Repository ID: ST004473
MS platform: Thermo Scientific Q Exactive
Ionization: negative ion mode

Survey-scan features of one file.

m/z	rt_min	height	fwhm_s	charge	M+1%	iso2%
363.327	2.23	2.8e6	5	1	25	-
327.233	2.24	3.1e8	5	1	24	2
381.337	2.24	5.8e6	5	1	22	6
355.264	2.24	3.6e6	5	1	25	-
337.311	2.24	3.5e6	4	1	24	-
366.346	2.24	2.9e6	5	-	-	-
357.280	2.24	2.0e6	5	1	28	-
368.317	2.24	1.9e6	4	1	25	-
331.264	2.24	1.8e7	5	-	-	-
311.296	2.25	6.4e6	5	-	-	-
631.473	2.25	6.1e6	3	1	42	-
332.268	2.26	4.4e6	5	1	14	-
283.116	2.26	3.0e6	2	1	18	-
607.474	2.26	5.0e6	4	1	53	-
267.088	2.26	2.7e6	6	1	17	-
303.233	2.27	4.5e8	5	1	22	2
329.249	2.27	4.7e7	5	1	26	3
309.280	2.27	2.4e7	5	1	22	2
297.280	2.27	1.2e7	6	-	-	-
283.415	2.27	8.0e6	2	-	-	-
611.505	2.27	4.2e6	4	1	40	-
587.505	2.27	1.1e7	4	1	37	-
307.264	2.28	2.0e7	5	1	21	-
287.611	2.28	3.5e6	5	-	-	-
305.249	2.28	3.0e7	6	1	22	3
353.306	2.28	3.3e6	5	1	24	-
298.284	2.28	2.9e6	5	-	-	-
284.115	2.28	2.3e6	2	3	32	-
156.996	2.28	2.2e6	3	-	-	-
589.519	2.28	2.1e6	3	1	31	-
467.374	2.28	2.1e6	6	-	-	-
343.285	2.29	1.6e7	6	1	26	7
339.290	2.29	1.3e7	5	1	24	-
283.264	2.29	1.2e9	6	1	20	2
248.024	2.29	8.5e7	4	1	8	4
567.536	2.29	2.8e7	4	1	40	8
301.217	2.29	1.8e7	5	1	22	-
585.489	2.29	3.0e6	4	1	39	-
155.002	2.29	2.9e6	2	-	-	-
295.264	2.29	2.6e6	5	1	26	-
